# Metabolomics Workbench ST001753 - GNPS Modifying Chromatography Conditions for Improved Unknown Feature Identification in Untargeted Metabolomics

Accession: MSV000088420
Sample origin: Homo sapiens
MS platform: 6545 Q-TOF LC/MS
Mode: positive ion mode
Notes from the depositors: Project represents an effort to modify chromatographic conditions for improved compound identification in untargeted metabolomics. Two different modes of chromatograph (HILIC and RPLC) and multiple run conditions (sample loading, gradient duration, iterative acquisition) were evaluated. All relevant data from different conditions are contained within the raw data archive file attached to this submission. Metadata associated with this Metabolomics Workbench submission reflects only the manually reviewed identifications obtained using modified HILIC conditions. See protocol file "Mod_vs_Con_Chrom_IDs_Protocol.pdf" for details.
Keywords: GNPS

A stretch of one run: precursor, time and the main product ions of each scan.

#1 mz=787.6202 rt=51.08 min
mass = { 787.621, 184.070, 121.049, 97.102, 226.950, 100.110, 448.865, 647.305, 589.576, 139.145, 752.924, 585.930, 330.281, 46.064, 506.832, 516.856, 604.911, 739.036, 531.320, 769.773, 769.675, 498.909, 56.079, 124.998, 483.250, 783.748 };
rel = { 1000, 202, 36, 22, 21, 20, 19, 15, 15, 13, 13, 13, 12, 10, 9, 8, 8, 8, 7, 7, 7, 6, 6, 6, 6, 5 };

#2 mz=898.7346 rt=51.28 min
mass = { 898.733, 587.500, 100.111, 74.095, 614.472, 641.520, 705.323, 851.198, 278.218, 771.481, 585.486, 775.286, 618.878, 589.522, 245.178, 849.108, 242.922, 603.555, 601.514, 830.554, 772.604, 587.590, 841.433, 540.878, 615.499, 795.239, 863.865, 787.565 };
rel = { 1000, 66, 36, 27, 22, 20, 19, 18, 18, 17, 15, 13, 13, 12, 11, 11, 10, 10, 9, 9, 9, 9, 9, 9, 8, 8, 8, 8 };

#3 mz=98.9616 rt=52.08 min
mass = { 80.973, 70.942, 52.031, 41.038 };
rel = { 1000, 495, 150, 63 };

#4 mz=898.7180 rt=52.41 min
mass = { 898.712, 74.096, 101.113, 44.048, 226.948, 100.110, 830.714, 642.515, 601.515, 597.478, 86.095, 606.545, 771.505, 853.501, 402.844, 866.606, 883.010, 620.454, 830.589, 75.008, 626.856 };
rel = { 1000, 131, 23, 19, 17, 12, 10, 10, 9, 9, 8, 7, 7, 6, 6, 6, 6, 6, 5, 5, 5 };

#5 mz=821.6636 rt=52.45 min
mass = { 821.661, 46.065, 545.452, 258.210, 131.083, 543.449, 621.471, 599.500, 47.068, 571.465, 163.146, 736.523 };
rel = { 1000, 302, 14, 13, 10, 10, 9, 9, 9, 8, 7, 6 };

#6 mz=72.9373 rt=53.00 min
mass = { 72.937, 55.935, 45.034, 44.050, 42.034, 56.051, 55.055, 56.285, 56.229, 56.933 };
rel = { 1000, 868, 161, 139, 130, 90, 70, 35, 23, 19 };

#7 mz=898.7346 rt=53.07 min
mass = { 898.732, 74.096, 810.619, 528.829, 64.975, 592.948, 226.946, 100.114, 628.138, 864.678, 93.071, 686.616, 840.821, 752.706, 848.922, 301.203, 823.574, 651.314, 372.295, 834.557, 827.986, 40.961 };
rel = { 1000, 108, 30, 21, 20, 19, 19, 18, 18, 13, 12, 9, 8, 7, 7, 7, 7, 6, 6, 6, 6, 5 };

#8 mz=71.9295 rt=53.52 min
mass = { 71.930, 55.935, 44.050, 56.050, 42.034, 57.057, 55.957, 70.064, 55.055, 60.986 };
rel = { 1000, 728, 485, 318, 247, 178, 103, 90, 86, 17 };

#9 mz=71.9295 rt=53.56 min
mass = { 71.930, 55.935, 42.034, 57.058, 44.050, 56.050, 70.065, 55.957, 43.018, 44.992, 55.053, 41.972, 56.075 };
rel = { 1000, 513, 470, 348, 143, 129, 112, 71, 55, 38, 26, 24, 17 };

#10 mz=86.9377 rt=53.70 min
mass = { 69.934, 70.942, 56.942, 42.967, 53.940, 55.934, 40.970, 44.048 };
rel = { 1000, 471, 202, 113, 100, 93, 66, 33 };

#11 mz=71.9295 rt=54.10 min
mass = { 71.929, 55.935, 55.054, 42.034, 56.050, 57.057, 44.051, 55.956, 70.065, 56.933, 43.951, 41.039 };
rel = { 1000, 728, 196, 174, 156, 135, 98, 94, 76, 38, 29, 20 };

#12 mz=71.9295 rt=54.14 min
mass = { 55.935, 71.929, 42.035, 55.055, 57.058, 55.957, 44.049, 56.049 };
rel = { 1000, 896, 199, 164, 155, 124, 84, 37 };

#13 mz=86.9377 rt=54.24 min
mass = { 69.933, 70.942, 53.940, 56.943, 57.942, 57.933, 44.050, 43.053, 42.966, 86.936 };
rel = { 1000, 499, 270, 153, 63, 52, 47, 37, 36, 34 };

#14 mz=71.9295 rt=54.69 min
mass = { 71.930, 55.935, 57.057, 55.055, 44.050, 42.034, 56.050, 55.956, 56.934, 70.066, 53.939, 44.817 };
rel = { 1000, 545, 187, 183, 120, 99, 96, 34, 20, 20, 12, 11 };

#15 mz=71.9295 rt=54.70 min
mass = { 71.929, 55.935, 42.034, 56.050, 57.058, 44.051, 55.054, 55.956, 70.067, 53.939, 42.377 };
rel = { 1000, 700, 280, 224, 147, 109, 96, 57, 43, 19, 18 };

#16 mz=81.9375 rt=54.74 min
mass = { 67.042, 62.963, 64.979, 53.939, 54.042, 54.947, 55.932, 55.056 };
rel = { 1000, 856, 705, 561, 545, 514, 261, 137 };

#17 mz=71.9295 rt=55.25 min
mass = { 71.930, 55.935, 42.034, 56.050, 44.050, 57.057, 55.055, 41.039, 53.039, 43.055 };
rel = { 1000, 888, 193, 167, 166, 147, 139, 72, 51, 29 };

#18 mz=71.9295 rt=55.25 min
mass = { 71.930, 55.935, 57.057, 44.050, 42.034, 55.054, 56.050, 55.957, 70.067, 53.037 };
rel = { 1000, 798, 299, 214, 165, 62, 54, 40, 25, 25 };

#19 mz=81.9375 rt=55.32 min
mass = { 67.041, 55.934, 40.987, 53.041 };
rel = { 1000, 375, 212, 47 };

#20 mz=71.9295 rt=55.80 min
mass = { 71.929, 55.935, 57.058, 55.054, 44.050, 56.049, 42.034, 43.042, 55.044, 70.065, 53.037 };
rel = { 1000, 888, 447, 438, 332, 163, 142, 75, 74, 38, 36 };

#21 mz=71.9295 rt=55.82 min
mass = { 71.929, 55.935, 55.055, 57.058, 42.034, 44.050, 56.050, 44.015, 55.956 };
rel = { 1000, 477, 445, 296, 225, 182, 149, 64, 34 };

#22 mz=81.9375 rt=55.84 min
mass = { 53.037, 41.038, 40.988, 55.934, 53.065 };
rel = { 1000, 919, 882, 464, 36 };

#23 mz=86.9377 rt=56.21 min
mass = { 69.934, 70.943, 44.051, 56.943, 44.992, 42.967, 41.040, 58.941, 70.008, 53.939, 55.934, 43.042, 57.931, 45.034, 69.966, 58.061 };
rel = { 1000, 281, 247, 205, 158, 136, 109, 101, 65, 63, 57, 53, 38, 37, 23, 21 };

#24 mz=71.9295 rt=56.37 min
mass = { 71.929, 57.057, 55.055, 55.934, 56.050, 44.049, 42.034, 55.958, 43.055, 43.454, 70.064, 43.037, 57.282, 42.218, 54.808, 55.018 };
rel = { 1000, 534, 523, 506, 255, 210, 167, 141, 127, 69, 53, 26, 25, 19, 16, 12 };

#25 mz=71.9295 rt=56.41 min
mass = { 55.935, 71.929, 57.058, 42.034, 56.050, 44.050, 55.054, 53.039, 41.039, 55.329, 44.305 };
rel = { 1000, 990, 704, 472, 434, 249, 241, 134, 61, 22, 20 };

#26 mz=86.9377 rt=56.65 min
mass = { 69.934, 70.943, 53.939, 56.943, 71.072, 57.933, 58.064, 54.034, 42.967, 55.934, 41.038, 69.033, 40.969, 43.017 };
rel = { 1000, 360, 339, 157, 150, 102, 54, 49, 48, 41, 41, 40, 34, 24 };

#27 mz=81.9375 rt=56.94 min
mass = { 53.938, 55.042, 79.053, 55.020 };
rel = { 1000, 888, 647, 114 };

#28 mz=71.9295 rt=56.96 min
mass = { 71.930, 57.058, 55.935, 44.051, 55.054, 42.034, 56.050, 53.039, 55.957, 40.099 };
rel = { 1000, 936, 899, 543, 470, 433, 214, 140, 106, 42 };

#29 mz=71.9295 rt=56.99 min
mass = { 55.935, 71.929, 57.057, 42.034, 44.050, 56.050, 55.055, 55.956, 56.935, 58.064, 56.689, 45.522 };
rel = { 1000, 544, 536, 504, 366, 282, 239, 118, 105, 101, 42, 27 };

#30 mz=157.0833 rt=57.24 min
mass = { 70.942, 52.947, 83.931, 96.937, 70.957, 72.937, 67.936, 72.987, 94.965, 55.056, 56.942, 123.900, 138.948, 114.933, 53.940, 53.946, 113.948, 97.937, 51.938, 157.081, 77.040, 100.972 };
rel = { 1000, 938, 810, 809, 781, 518, 438, 340, 327, 312, 273, 272, 243, 226, 222, 205, 199, 165, 78, 65, 39, 22 };

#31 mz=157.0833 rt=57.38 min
mass = { 83.941, 83.930, 52.948, 85.006, 96.937, 70.940, 87.942, 88.981, 51.941, 85.962, 138.951, 97.934, 53.937, 56.942, 101.035, 70.977, 85.046 };
rel = { 1000, 976, 836, 792, 688, 576, 438, 399, 398, 312, 299, 270, 198, 166, 84, 39, 25 };

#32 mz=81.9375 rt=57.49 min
mass = { 55.054, 67.040, 51.985, 55.036, 41.038, 53.038, 55.018, 55.934 };
rel = { 1000, 708, 638, 549, 472, 470, 415, 298 };

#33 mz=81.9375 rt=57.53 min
mass = { 65.039, 40.019, 54.042, 55.054, 42.035, 67.041, 41.027, 40.987, 71.927 };
rel = { 1000, 645, 596, 485, 397, 365, 354, 318, 312 };

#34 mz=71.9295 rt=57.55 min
mass = { 57.057, 44.050, 71.929, 42.034, 56.050, 55.054, 55.935, 43.951, 43.056, 53.038, 42.481, 57.086 };
rel = { 1000, 988, 981, 890, 810, 594, 477, 119, 102, 66, 24, 23 };

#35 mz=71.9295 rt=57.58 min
mass = { 71.930, 57.058, 55.054, 42.034, 44.050, 56.050, 55.934, 55.957, 43.953, 43.055, 57.995, 70.297, 57.424, 51.104 };
rel = { 1000, 675, 655, 603, 254, 221, 147, 87, 59, 48, 32, 26, 15, 15 };

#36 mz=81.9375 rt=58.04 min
mass = { 54.041, 43.042, 41.039, 53.040, 67.042, 56.966, 54.070, 55.040 };
rel = { 1000, 628, 581, 488, 408, 346, 70, 48 };

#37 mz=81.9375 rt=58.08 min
mass = { 54.034, 54.948, 67.042, 55.028, 55.056, 53.937, 54.977 };
rel = { 1000, 902, 702, 198, 188, 109, 28 };

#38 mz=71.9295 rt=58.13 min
mass = { 42.034, 55.935, 55.054, 56.049, 70.064, 44.050, 57.057, 71.929, 55.959, 40.988, 44.989, 56.028, 56.672 };
rel = { 1000, 904, 731, 543, 469, 424, 409, 381, 95, 57, 38, 27, 20 };

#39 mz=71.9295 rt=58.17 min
mass = { 57.057, 71.929, 55.055, 44.050, 42.034, 55.935, 56.049, 53.039, 70.062, 58.063, 40.396, 56.215, 44.075, 45.443 };
rel = { 1000, 947, 942, 782, 633, 516, 378, 96, 56, 48, 44, 26, 22, 20 };

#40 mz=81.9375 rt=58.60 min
mass = { 40.987, 54.946, 41.038, 67.042, 55.936, 79.942 };
rel = { 1000, 861, 758, 630, 369, 341 };

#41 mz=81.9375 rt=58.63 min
mass = { 53.037, 42.033, 67.043, 51.025 };
rel = { 1000, 572, 517, 332 };

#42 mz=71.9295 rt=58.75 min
mass = { 71.930, 42.034, 57.058, 44.050, 55.055, 55.934, 56.050, 53.039, 43.054, 44.013, 56.139, 55.082 };
rel = { 1000, 977, 895, 706, 629, 593, 548, 403, 96, 48, 42, 20 };

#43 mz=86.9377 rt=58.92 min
mass = { 69.934, 70.943, 53.940, 43.056, 55.935, 57.932, 56.050, 42.966, 40.969, 44.992, 57.057 };
rel = { 1000, 306, 255, 228, 214, 157, 122, 108, 65, 56, 38 };

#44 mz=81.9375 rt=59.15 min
mass = { 54.034, 81.938, 42.033, 55.934, 54.069 };
rel = { 1000, 625, 513, 461, 25 };

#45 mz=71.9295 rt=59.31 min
mass = { 57.058, 71.929, 56.050, 44.050, 55.054, 42.035, 55.935, 55.957, 53.039, 43.455, 56.529 };
rel = { 1000, 702, 607, 569, 558, 482, 442, 122, 81, 72, 30 };

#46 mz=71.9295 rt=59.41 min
mass = { 57.058, 42.034, 71.930, 55.054, 55.935, 44.051, 56.050, 55.018, 43.041, 58.054, 58.062 };
rel = { 1000, 709, 637, 577, 499, 412, 260, 133, 99, 87, 76 };

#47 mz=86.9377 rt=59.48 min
mass = { 69.933, 57.057, 70.942, 56.942, 55.934, 71.953, 44.049, 53.939, 70.063, 86.936, 45.055, 43.051, 44.006, 42.985, 57.080, 69.963 };
rel = { 1000, 944, 692, 678, 654, 610, 515, 439, 162, 155, 136, 123, 104, 34, 30, 28 };

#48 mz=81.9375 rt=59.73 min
mass = { 67.043, 40.988, 65.039, 55.935 };
rel = { 1000, 582, 507, 439 };

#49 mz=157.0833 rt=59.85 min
mass = { 52.948, 96.936, 72.986, 85.076, 83.929, 138.951, 92.968, 60.958, 87.101, 44.993, 68.992, 97.944, 115.939, 51.940, 129.062, 120.941, 56.942, 67.934, 83.950, 56.964, 97.026, 121.028, 85.120, 60.982 };
rel = { 1000, 690, 614, 583, 459, 420, 415, 408, 369, 323, 313, 272, 252, 241, 230, 183, 151, 77, 62, 54, 45, 27, 25, 22 };

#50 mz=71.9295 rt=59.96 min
mass = { 71.929, 57.057, 55.054, 56.050, 55.934, 42.035, 44.049, 69.560 };
rel = { 1000, 972, 499, 448, 440, 398, 316, 21 };

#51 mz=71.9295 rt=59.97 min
mass = { 57.057, 42.034, 55.935, 71.930, 56.050, 55.055, 44.050, 44.013, 41.038, 55.958, 53.039, 70.063, 57.434 };
rel = { 1000, 758, 640, 460, 387, 308, 230, 122, 104, 70, 42, 37, 27 };
